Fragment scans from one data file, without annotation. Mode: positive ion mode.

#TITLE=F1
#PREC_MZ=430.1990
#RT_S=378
peak_mz   Rel. Int.
-------------------
124.0374  9
183.0773  5
185.1292  34
186.1326  6
211.1076  11
213.1237  100
214.1269  17
226.0668  11
239.1022  9
297.1070  5
334.1382  11
336.1519  4
337.1368  6
352.1471  10
362.1323  5
368.1780  6
370.1585  11
372.1744  7
380.1416  19
381.1439  5
394.1577  5
398.1539  7
END

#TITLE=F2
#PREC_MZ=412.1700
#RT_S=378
peak_mz   Rel. Int.
-------------------
124.0383  76
145.1004  20
150.0159  23
157.0986  44
170.1056  49
183.1141  31
185.1305  100
195.1136  36
207.1134  23
211.1082  99
213.1236  56
223.1091  41
235.1107  21
237.1230  26
239.1028  70
241.1186  26
249.0880  44
251.1037  31
263.1026  34
267.0984  29
269.1164  20
288.1341  22
END

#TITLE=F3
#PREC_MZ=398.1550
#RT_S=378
peak_mz   Rel. Int.
-------------------
124.0375  7
142.0763  13
143.0851  9
153.0670  11
155.0823  20
157.0985  19
165.0666  20
168.0908  23
169.0992  18
170.1071  100
171.1078  10
180.0888  14
183.0785  20
183.1136  21
185.1299  27
193.0981  10
195.1133  23
197.0924  7
198.1014  33
207.1124  7
211.1088  7
213.1230  18
END

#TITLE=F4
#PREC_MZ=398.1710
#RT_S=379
peak_mz   Rel. Int.
-------------------
185.1318  51
186.1350  7
211.1096  10
213.1265  100
214.1310  16
239.1060  7
314.1385  8
337.1428  7
338.1741  6
340.1534  4
352.1481  5
362.1368  9
366.1663  4
368.1419  5
368.1527  10
368.1827  4
370.1615  8
380.1464  90
381.1501  29
382.1614  21
383.1684  5
384.1807  4
END

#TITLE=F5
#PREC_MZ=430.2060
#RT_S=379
peak_mz   Rel. Int.
-------------------
124.0384  8
183.0787  5
185.1316  34
186.1352  5
211.1104  10
213.1268  100
214.1298  20
226.0695  9
239.1056  7
269.1163  4
297.1111  5
334.1434  10
336.1582  4
337.1422  8
352.1532  10
362.1375  5
368.1847  5
370.1633  7
372.1787  5
380.1474  20
381.1504  6
398.1582  7
END

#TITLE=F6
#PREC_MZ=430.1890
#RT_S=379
peak_mz   Rel. Int.
-------------------
124.0395  8
141.0179  5
157.1006  8
165.0546  5
170.1087  14
171.1139  4
183.0799  7
183.1167  7
185.1325  45
186.1356  8
195.1169  7
198.1045  9
211.1119  18
212.1160  4
213.1277  100
214.1310  19
223.1116  6
239.1066  10
241.1218  4
251.1067  4
269.1176  4
297.1125  6
END

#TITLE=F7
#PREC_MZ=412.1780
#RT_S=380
peak_mz   Rel. Int.
-------------------
102.0335  98
124.0392  39
142.0773  25
155.0848  37
157.1005  66
165.0680  25
168.0909  43
169.0992  30
170.1068  100
179.0853  34
180.0938  29
183.1168  96
185.1313  42
192.0931  32
193.1007  30
195.1152  53
199.1125  30
211.1085  45
223.1094  34
239.1042  27
249.0895  25
265.1199  31
END

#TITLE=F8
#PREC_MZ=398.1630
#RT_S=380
peak_mz   Rel. Int.
-------------------
185.1321  25
186.1351  4
211.1107  3
213.1263  54
214.1297  11
314.1352  5
334.1436  3
337.1398  4
338.1719  9
339.1752  3
354.1666  3
362.1367  6
364.1517  7
366.1684  5
368.1494  5
368.1841  5
380.1467  46
381.1509  12
382.1631  19
383.1652  4
384.1782  5
398.1575  100
END

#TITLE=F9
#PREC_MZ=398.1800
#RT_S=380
peak_mz   Rel. Int.
-------------------
141.0168  8
170.1071  4
183.0791  3
185.1325  19
211.1100  9
213.1256  100
214.1289  18
215.1388  6
239.1049  20
241.1205  11
253.1189  4
269.1177  5
297.1097  11
334.1403  3
336.1552  4
337.1398  5
338.1707  21
339.1754  4
354.1647  6
364.1510  8
380.1479  6
382.1612  9
END

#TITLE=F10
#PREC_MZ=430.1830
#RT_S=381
peak_mz   Rel. Int.
-------------------
124.0381  8
145.1009  7
157.0997  29
165.0531  8
170.1066  14
171.1140  7
183.1146  11
185.0948  11
185.1305  50
186.1351  11
195.1149  9
211.1100  20
213.1257  100
214.1299  23
215.1405  11
223.1099  11
239.1038  9
241.1198  15
265.1190  11
336.1558  9
337.1408  8
372.1777  8
END

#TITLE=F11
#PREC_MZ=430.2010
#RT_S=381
peak_mz   Rel. Int.
-------------------
133.1004  15
142.0764  32
143.0832  23
145.1001  26
155.0848  17
157.1001  81
158.1054  15
170.1079  100
171.1135  33
173.0946  15
183.0795  18
183.1148  25
185.0951  24
185.1311  72
195.1164  31
198.1021  37
199.1086  18
211.1102  19
213.1267  74
214.1304  19
223.1098  16
265.1203  14
END

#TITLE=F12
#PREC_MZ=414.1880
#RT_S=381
peak_mz   Rel. Int.
-------------------
262.1043  2
336.1568  10
337.1621  3
338.1693  3
353.1703  3
354.1690  10
364.1515  12
365.1536  5
366.1658  3
370.2007  2
378.1666  8
379.1734  2
382.1620  20
383.1648  6
384.1768  5
396.1768  40
397.1808  10
398.1575  10
398.1915  8
399.1602  3
400.1723  37
414.1885  100
END

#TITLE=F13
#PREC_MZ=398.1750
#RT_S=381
peak_mz   Rel. Int.
-------------------
157.1008  13
185.0962  9
185.1319  23
197.1304  9
213.1267  100
214.1314  18
215.1419  22
239.1054  15
241.1215  22
242.1254  8
253.1199  9
297.1101  8
320.1611  9
336.1569  12
337.1434  16
338.1733  31
354.1660  18
364.1536  21
365.1590  8
372.1791  21
382.1645  34
383.1674  11
END

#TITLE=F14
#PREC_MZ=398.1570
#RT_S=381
peak_mz   Rel. Int.
-------------------
145.1016  15
157.1008  41
170.1077  24
171.1163  15
173.0943  16
183.1162  22
185.0957  34
185.1321  42
186.1035  15
195.1163  48
199.1094  13
211.1105  24
213.1270  100
214.1298  29
215.1429  16
223.1100  22
225.1272  20
235.1149  13
237.1269  16
241.1219  31
242.1276  17
265.1216  14
END

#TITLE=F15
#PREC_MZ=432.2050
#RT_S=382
peak_mz   Rel. Int.
-------------------
119.0873  22
133.1025  23
142.0790  41
143.0861  35
145.1023  34
156.0949  21
157.1031  100
158.1072  26
159.1177  17
170.1106  41
171.1174  34
173.0981  20
182.1097  16
185.0982  30
185.1350  29
186.1395  17
195.1187  23
197.1331  18
198.1051  22
199.1123  28
213.1302  46
223.1129  18
END

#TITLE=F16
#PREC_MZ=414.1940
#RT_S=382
peak_mz   Rel. Int.
-------------------
334.1445  2
336.1612  12
337.1628  3
338.1742  3
353.1755  2
354.1710  13
355.1755  3
364.1558  10
365.1580  3
366.1706  5
368.1861  2
370.2015  3
378.1727  4
382.1662  20
383.1686  5
384.1815  8
396.1815  31
397.1851  11
398.1634  2
398.1963  11
400.1773  40
414.1926  100
END

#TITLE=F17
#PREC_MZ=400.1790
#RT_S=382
peak_mz   Rel. Int.
-------------------
157.1010  20
185.0965  33
197.1298  14
213.1279  70
214.1337  22
215.1429  48
216.1457  15
225.1290  14
241.1237  68
242.1255  21
243.1391  19
265.1226  18
281.1186  15
336.1605  32
337.1431  18
339.1566  12
354.1706  28
364.1544  55
372.1811  43
382.1655  86
383.1668  23
400.1757  100
END

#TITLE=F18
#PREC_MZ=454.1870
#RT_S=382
peak_mz   Rel. Int.
-------------------
164.0334  27
181.0344  4
185.1341  5
210.0357  4
211.1189  4
228.1125  5
253.1196  4
268.1478  4
290.1003  12
295.1353  3
297.1426  4
313.1454  4
319.0944  3
325.1449  5
363.1395  3
368.1464  19
368.1574  8
369.1514  6
393.1662  4
408.1815  3
436.1760  8
454.1858  100
END

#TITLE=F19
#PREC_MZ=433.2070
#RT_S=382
peak_mz   Rel. Int.
-------------------
119.0864  24
133.1027  30
142.0780  56
143.0855  61
145.1020  38
155.0864  26
156.0942  27
157.1020  100
158.1065  61
170.1102  56
171.1150  62
172.1214  31
173.0972  25
181.1019  27
185.0963  36
185.1337  35
186.1035  25
186.1369  29
195.1179  27
198.1052  25
213.1293  46
214.1330  52
END

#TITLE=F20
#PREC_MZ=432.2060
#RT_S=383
peak_mz   Rel. Int.
-------------------
226.0723  3
241.1237  5
275.1664  4
336.1615  13
337.1626  4
346.1463  4
354.1724  13
355.1748  4
364.1564  17
365.1585  6
372.1834  15
373.1854  3
382.1673  32
383.1696  8
396.1830  28
397.1841  9
400.1782  63
401.1809  18
414.1939  61
415.1971  19
416.1999  4
432.2047  100
END

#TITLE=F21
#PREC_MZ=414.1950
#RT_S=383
peak_mz   Rel. Int.
-------------------
185.1331  11
211.1126  11
213.1288  17
239.1076  9
265.1239  10
301.1326  20
306.1507  10
314.1410  23
318.1506  16
334.1456  11
336.1621  100
337.1515  72
338.1483  10
338.1760  9
346.1462  10
354.1724  46
355.1750  13
364.1566  25
382.1673  44
383.1706  12
396.1829  9
414.1935  21
END

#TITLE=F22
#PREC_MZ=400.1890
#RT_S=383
peak_mz   Rel. Int.
-------------------
145.1006  16
157.1009  31
173.0954  19
185.0954  50
185.1322  21
186.1029  36
187.1110  21
195.1162  17
197.1320  30
199.1105  34
213.1266  100
214.1330  60
215.1421  49
223.1108  16
224.1177  18
225.1259  23
241.1219  89
242.1273  32
243.1350  16
251.1050  17
253.1225  17
265.1228  21
END

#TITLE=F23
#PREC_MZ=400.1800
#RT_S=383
peak_mz   Rel. Int.
-------------------
142.0768  66
143.0849  55
145.0999  33
155.0841  40
156.0923  50
157.1005  72
167.0841  33
170.1065  53
171.0779  50
171.1146  33
173.0939  38
181.0994  31
182.1066  34
183.0795  31
185.0941  47
186.1012  42
195.1143  33
198.1038  52
199.1098  100
213.1261  84
214.1331  62
227.1051  30
END

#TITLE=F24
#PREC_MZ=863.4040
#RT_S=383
peak_mz   Rel. Int.
-------------------
382.1643  2
396.1811  5
397.1849  1
400.1751  2
414.1920  19
415.1945  5
416.2023  2
432.2030  100
433.2057  32
434.2076  6
845.3862  4
846.3917  2
863.3979  10
END

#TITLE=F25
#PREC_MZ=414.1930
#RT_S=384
peak_mz   Rel. Int.
-------------------
185.1338  11
211.1141  10
213.1291  16
239.1090  9
241.1244  11
265.1252  12
301.1334  20
306.1522  10
314.1421  25
318.1517  17
334.1467  12
336.1630  100
337.1530  73
338.1508  13
338.1761  9
346.1469  9
354.1735  47
355.1763  13
364.1580  23
382.1689  43
383.1713  12
414.1951  21
END

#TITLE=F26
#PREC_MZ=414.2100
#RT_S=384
peak_mz   Rel. Int.
-------------------
152.0364  22
157.1034  37
183.1191  29
185.1351  37
195.1195  25
211.1149  43
213.1306  52
223.1149  20
235.1149  25
237.1312  33
239.1097  18
241.1254  22
247.1151  29
251.1100  19
253.1258  21
263.1108  20
265.1267  100
266.1289  27
301.1343  27
314.1435  49
336.1649  40
337.1496  58
END

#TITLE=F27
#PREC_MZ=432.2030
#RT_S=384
peak_mz   Rel. Int.
-------------------
133.1028  27
142.0795  58
143.0865  45
145.1026  25
155.0873  28
156.0942  30
157.1030  100
158.1079  28
170.1113  56
171.1179  35
173.0977  24
181.1028  23
182.1111  25
185.0980  34
185.1348  51
195.1188  28
197.1343  22
198.1061  41
199.1131  33
213.1302  64
214.1356  22
241.1255  26
END

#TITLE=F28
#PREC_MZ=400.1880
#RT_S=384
peak_mz   Rel. Int.
-------------------
185.0983  7
213.1302  4
215.1465  10
241.1256  17
243.1405  3
297.1396  3
316.1585  12
336.1634  8
339.1639  3
346.1461  4
354.1747  11
355.1790  3
364.1594  33
365.1407  3
365.1624  8
372.1849  3
382.1701  100
383.1730  25
384.1817  14
385.1884  3
END

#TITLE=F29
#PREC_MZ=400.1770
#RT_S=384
peak_mz   Rel. Int.
-------------------
185.0987  35
186.1054  13
197.1352  14
213.1311  46
214.1375  19
215.1463  44
225.1311  13
241.1263  100
242.1314  32
243.1411  16
265.1272  11
297.1407  14
299.1315  13
336.1641  23
337.1483  11
339.1631  11
354.1760  23
364.1596  45
365.1628  14
382.1710  60
383.1738  17
400.1821  77
END

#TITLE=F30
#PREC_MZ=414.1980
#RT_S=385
peak_mz   Rel. Int.
-------------------
152.0352  26
157.1023  66
183.1185  28
185.0975  29
185.1340  62
195.1185  34
211.1134  41
213.1289  88
223.1131  22
235.1136  26
237.1294  40
239.1079  21
241.1240  38
247.1138  29
249.1283  26
253.1230  23
265.1244  100
266.1273  25
301.1308  28
314.1406  49
336.1616  38
337.1469  57
END

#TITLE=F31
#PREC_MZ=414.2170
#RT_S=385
peak_mz   Rel. Int.
-------------------
142.0788  63
143.0862  58
155.0869  47
157.1025  100
165.0711  37
167.0868  35
169.1027  34
170.1105  65
179.0868  48
180.0947  37
181.1029  34
183.0818  33
183.1180  33
185.1340  45
193.1028  36
195.1177  45
198.1055  40
211.1136  35
213.1295  44
222.1055  33
237.1299  39
265.1248  73
END

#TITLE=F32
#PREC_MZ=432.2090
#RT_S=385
peak_mz   Rel. Int.
-------------------
207.1406  3
241.1262  6
273.1530  4
336.1642  15
337.1669  3
346.1485  5
354.1752  14
355.1783  4
364.1596  16
365.1614  5
372.1863  11
382.1710  33
383.1733  9
396.1865  27
397.1877  8
400.1818  50
401.1843  14
402.1872  3
414.1973  61
415.2007  17
416.2042  4
432.2084  100
END

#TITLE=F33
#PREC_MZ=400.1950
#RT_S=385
peak_mz   Rel. Int.
-------------------
185.0979  35
186.1044  18
197.1343  11
213.1294  51
214.1364  18
215.1453  53
225.1303  12
241.1252  100
242.1296  28
243.1395  16
265.1257  13
297.1376  15
336.1619  25
337.1456  12
339.1643  12
354.1728  22
364.1577  48
365.1583  14
366.1714  12
382.1683  62
383.1730  18
384.1804  12
END

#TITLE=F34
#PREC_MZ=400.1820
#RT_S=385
peak_mz   Rel. Int.
-------------------
157.1015  39
170.1085  14
173.0967  21
185.0968  50
185.1330  23
186.1030  39
187.1109  30
195.1165  16
197.1330  32
199.1125  33
213.1287  100
214.1340  57
215.1423  51
223.1123  16
224.1191  15
225.1280  26
227.1071  15
237.1284  20
241.1227  82
242.1272  27
253.1221  18
265.1225  20
END

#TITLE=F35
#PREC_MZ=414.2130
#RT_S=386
peak_mz   Rel. Int.
-------------------
129.0708  31
131.0869  30
142.0793  69
143.0863  45
155.0871  40
156.0941  33
157.1025  100
165.0713  35
170.1105  66
179.0867  38
180.0947  41
181.1020  34
183.1181  34
185.0976  40
185.1339  52
193.1031  34
194.1103  31
195.1179  45
198.1049  43
207.1184  30
213.1294  51
265.1254  61
END

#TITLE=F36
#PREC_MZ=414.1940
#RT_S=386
peak_mz   Rel. Int.
-------------------
318.1515  9
336.1620  33
337.1645  9
338.1772  14
348.1622  15
354.1730  24
355.1772  7
356.1874  7
364.1569  13
366.1725  24
367.1738  7
380.1883  13
382.1679  38
383.1710  10
384.1832  34
385.1864  7
396.1836  53
397.1849  18
398.1991  56
399.2022  15
400.1791  10
414.1946  100
END

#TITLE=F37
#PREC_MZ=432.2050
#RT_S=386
peak_mz   Rel. Int.
-------------------
157.1021  36
185.0972  40
197.1337  24
213.1286  55
215.1442  59
241.1237  100
242.1282  30
251.1085  29
265.1241  22
273.1496  40
301.1326  22
336.1615  79
337.1467  31
346.1458  26
354.1720  52
364.1567  75
372.1828  56
382.1667  98
383.1706  31
400.1773  60
414.1936  30
432.2050  23
END

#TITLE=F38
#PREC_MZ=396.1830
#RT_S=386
peak_mz   Rel. Int.
-------------------
157.1023  49
181.1021  39
185.0981  61
185.1335  42
186.1040  40
195.1188  77
197.1343  38
209.0971  50
209.1344  36
211.1145  39
213.1290  100
221.1326  39
223.1142  51
235.1131  40
237.1291  60
241.1247  89
247.1144  42
249.1287  65
265.1242  69
305.1441  47
320.1685  37
336.1629  91
END

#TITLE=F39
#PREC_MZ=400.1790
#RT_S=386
peak_mz   Rel. Int.
-------------------
129.0702  39
142.0785  73
143.0858  84
145.1013  47
155.0863  50
156.0958  38
157.1008  100
169.1027  45
170.1099  73
171.0813  58
171.1166  52
181.1013  45
182.1075  41
184.0878  39
185.0963  96
185.1331  48
186.1046  80
198.1048  51
199.1132  76
213.1280  93
214.1340  41
241.1228  43
END

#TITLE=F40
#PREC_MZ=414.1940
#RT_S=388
peak_mz   Rel. Int.
-------------------
152.0364  15
157.1034  47
170.1116  17
183.1191  25
185.0987  25
185.1355  55
195.1196  27
198.1072  14
211.1149  26
213.1310  100
214.1348  24
223.1156  15
235.1152  17
237.1301  19
239.1104  24
241.1256  21
247.1154  16
265.1272  25
275.1472  22
293.1583  14
318.1532  16
336.1659  21
END

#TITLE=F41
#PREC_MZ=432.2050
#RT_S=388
peak_mz   Rel. Int.
-------------------
119.0872  19
133.1033  27
142.0792  48
143.0869  32
145.1027  32
156.0952  21
157.1032  100
158.1083  20
159.0820  17
159.1176  19
170.1109  44
171.1193  36
173.0990  20
185.0980  41
185.1344  42
195.1182  21
198.1058  26
199.1137  25
213.1299  57
214.1361  21
215.1443  24
223.1139  21
END

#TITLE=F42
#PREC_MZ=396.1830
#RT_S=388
peak_mz   Rel. Int.
-------------------
318.1537  7
320.1691  3
336.1647  27
337.1691  8
338.1794  12
339.1832  3
346.1494  3
348.1644  8
354.1761  2
355.1959  5
364.1596  19
365.1636  4
366.1755  26
367.1786  6
368.1901  4
372.1869  4
378.1761  39
379.1779  12
380.1903  16
381.1936  4
382.1707  21
396.1869  100
END

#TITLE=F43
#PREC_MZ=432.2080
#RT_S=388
peak_mz   Rel. Int.
-------------------
107.0863  37
121.1020  20
133.1012  26
145.1014  18
157.1009  69
173.0963  22
185.0963  44
185.1319  41
187.1477  25
195.1174  22
197.1326  36
213.1275  100
214.1328  35
215.1428  58
225.1270  23
237.1268  22
241.1227  79
242.1268  23
251.1074  38
265.1219  21
319.1395  18
372.1804  25
END

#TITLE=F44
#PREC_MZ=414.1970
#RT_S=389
peak_mz   Rel. Int.
-------------------
142.0767  50
143.0838  49
155.0838  52
157.0993  99
165.0683  34
167.0838  36
168.0915  39
169.0995  38
170.1070  100
171.1146  41
180.0918  43
183.0793  40
183.1152  71
185.0951  44
185.1311  72
195.1150  62
198.1019  45
207.1143  36
211.1087  40
213.1259  64
223.1099  41
247.1086  36
END

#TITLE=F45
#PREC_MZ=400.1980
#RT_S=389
peak_mz   Rel. Int.
-------------------
185.0976  7
197.1328  3
213.1282  3
215.1435  11
225.1282  4
241.1241  15
242.1269  3
243.1387  3
316.1554  13
336.1619  5
339.1605  4
354.1713  8
364.1577  22
365.1595  6
366.1700  6
367.1741  3
372.1830  14
373.1859  3
382.1672  100
383.1700  27
384.1812  31
385.1865  8
END

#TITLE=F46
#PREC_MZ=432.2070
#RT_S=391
peak_mz   Rel. Int.
-------------------
241.1213  3
273.1479  3
336.1585  4
337.1429  2
346.1439  3
354.1699  2
364.1545  9
365.1531  3
372.1809  3
378.1691  3
382.1647  18
383.1672  4
384.1787  5
396.1805  17
397.1832  5
400.1755  37
401.1779  10
402.1817  2
414.1914  40
415.1940  12
416.2003  3
432.2018  100
END

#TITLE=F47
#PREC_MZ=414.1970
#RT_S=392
peak_mz   Rel. Int.
-------------------
133.1001  24
152.0334  21
157.1002  63
185.0953  29
185.1317  68
195.1160  44
199.1106  19
211.1110  33
213.1268  100
223.1108  27
235.1121  19
237.1258  35
241.1215  54
247.1119  20
249.1262  30
253.1202  20
265.1213  47
275.1398  21
318.1473  24
320.1642  20
336.1584  21
338.1735  19
END

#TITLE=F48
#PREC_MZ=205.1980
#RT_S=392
peak_mz   Rel. Int.
-------------------
103.0524  21
105.0696  100
106.0696  23
107.0836  52
109.0285  8
109.0624  10
117.0705  13
119.0843  23
121.0993  26
133.1006  20
147.1101  9
150.0432  10
152.0623  13
157.0994  16
165.0684  23
176.0580  14
178.0774  50
179.0833  18
189.0674  30
190.0715  20
191.0790  10
202.0745  8
END

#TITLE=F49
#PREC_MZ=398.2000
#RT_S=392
peak_mz   Rel. Int.
-------------------
241.1204  1
245.1536  2
305.1532  2
318.1489  2
320.1626  2
336.1585  2
338.1736  4
348.1571  7
349.1600  1
364.1524  3
365.1583  2
366.1685  16
367.1714  4
368.1831  4
369.1881  1
370.2007  1
380.1843  9
381.1871  3
382.1632  11
383.1664  3
384.1784  4
398.1947  100
END

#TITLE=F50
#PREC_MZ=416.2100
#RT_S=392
peak_mz   Rel. Int.
-------------------
157.0983  27
185.1293  21
213.1234  59
241.1184  70
273.1440  58
277.1538  23
290.1489  32
305.1472  33
318.1440  56
320.1590  81
321.1614  23
336.1539  32
338.1694  79
339.1727  21
348.1540  70
349.1562  25
356.1794  32
366.1638  100
367.1655  32
380.1795  29
384.1743  55
398.1899  55
END

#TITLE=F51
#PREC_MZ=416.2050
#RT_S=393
peak_mz   Rel. Int.
-------------------
157.0979  62
185.0922  28
185.1286  61
187.1436  19
195.1126  39
211.1069  18
213.1226  100
214.1264  22
221.1270  18
237.1220  27
241.1175  59
247.1426  23
249.1213  41
265.1169  23
277.1520  20
290.1480  20
293.1456  18
303.1362  17
305.1398  18
318.1405  20
320.1577  36
338.1674  30
END

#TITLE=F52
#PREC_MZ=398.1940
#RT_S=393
peak_mz   Rel. Int.
-------------------
142.0752  50
155.0835  43
157.0989  80
170.1054  48
179.0824  71
180.0902  58
181.0977  75
185.0935  52
193.0972  62
194.1051  64
195.1110  71
206.1053  94
207.1127  52
209.1293  100
217.0972  72
219.1128  68
221.1291  59
232.1205  52
234.1012  43
247.1066  50
249.1225  83
274.1186  47
END

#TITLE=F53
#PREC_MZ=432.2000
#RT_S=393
peak_mz   Rel. Int.
-------------------
241.1213  4
273.1449  4
336.1539  5
346.1407  3
354.1652  3
364.1507  9
365.1526  4
371.1807  2
372.1775  3
378.1651  4
382.1612  22
383.1629  6
384.1752  6
396.1757  22
397.1781  7
400.1711  48
401.1737  14
402.1743  4
414.1867  45
415.1898  13
416.1970  3
432.1969  100
END

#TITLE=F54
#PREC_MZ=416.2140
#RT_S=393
peak_mz   Rel. Int.
-------------------
133.0994  17
157.0996  50
185.0941  26
185.1311  37
195.1149  32
213.1255  100
214.1299  21
215.1413  18
223.1089  17
237.1259  28
239.1026  17
241.1200  63
247.1447  19
249.1243  40
265.1198  26
275.1366  21
277.1574  21
290.1501  17
318.1461  19
320.1614  33
333.1325  17
338.1721  20
END

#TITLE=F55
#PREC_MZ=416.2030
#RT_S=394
peak_mz   Rel. Int.
-------------------
133.0989  29
142.0749  53
143.0824  48
145.0984  40
156.0889  32
157.0986  100
165.0682  29
170.1063  62
171.1125  34
173.0939  42
179.0827  40
181.0964  28
185.0928  38
185.1299  61
195.1132  61
198.1007  51
206.1056  38
213.1247  70
237.1217  31
247.1084  29
249.1227  40
260.1106  37
END

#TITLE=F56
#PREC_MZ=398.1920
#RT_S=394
peak_mz   Rel. Int.
-------------------
126.0539  1
241.1171  1
245.1511  3
273.1434  1
305.1487  1
318.1448  2
320.1598  3
336.1552  2
338.1696  3
348.1539  8
349.1566  2
350.1685  1
364.1499  4
366.1643  15
367.1677  4
368.1791  3
380.1811  8
381.1787  3
382.1590  13
383.1620  4
384.1753  3
398.1906  100
END

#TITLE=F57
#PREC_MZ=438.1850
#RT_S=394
peak_mz   Rel. Int.
-------------------
165.0368  1
192.0223  1
221.0612  1
222.0682  1
256.0919  1
269.1478  2
270.1503  1
274.0998  15
275.1057  3
284.0820  1
295.1236  1
420.1732  2
438.1821  100
END

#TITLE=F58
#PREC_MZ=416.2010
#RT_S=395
peak_mz   Rel. Int.
-------------------
102.0358  70
105.0704  26
131.0875  25
133.1031  100
142.0801  30
143.0874  33
145.1044  27
152.0378  23
155.0882  27
156.0953  22
157.1021  59
165.0713  34
169.1049  19
170.1113  51
171.1186  25
180.0968  22
185.0986  19
185.1358  41
193.1009  22
195.1221  24
198.1083  21
213.1296  31
END

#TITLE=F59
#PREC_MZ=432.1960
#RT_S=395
peak_mz   Rel. Int.
-------------------
207.1399  13
226.0732  5
241.1239  5
336.1626  20
337.1654  6
346.1469  5
354.1733  18
355.1760  6
364.1581  23
365.1608  6
372.1838  22
373.1879  6
382.1683  51
383.1728  15
384.1818  6
396.1845  52
397.1861  14
400.1789  75
401.1828  18
414.1953  100
415.1983  30
416.2006  6
END

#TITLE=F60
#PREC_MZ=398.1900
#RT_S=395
peak_mz   Rel. Int.
-------------------
154.0499  14
185.0967  37
213.1269  46
214.1344  17
215.1426  45
239.1068  16
241.1224  100
242.1279  21
243.1372  21
265.1237  23
297.1359  20
319.1349  18
320.1652  23
336.1602  32
337.1450  22
338.1714  36
354.1699  35
364.1556  70
365.1566  17
366.1699  24
382.1654  81
383.1683  21
END

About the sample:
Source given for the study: Fungus from Brazilian amazon
Acquired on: Xevo G2-S QTof
Study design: Metabolomic profiling of fungal isolates from the Brazilian Amazon. Each run is a different isolate extract, with no designed comparison between conditions.
Sample: method: Xevo G2-S QTof; setting: Brazilian Amazon
Title: Metabolomic of Fungus from Brazilian amazon
Repository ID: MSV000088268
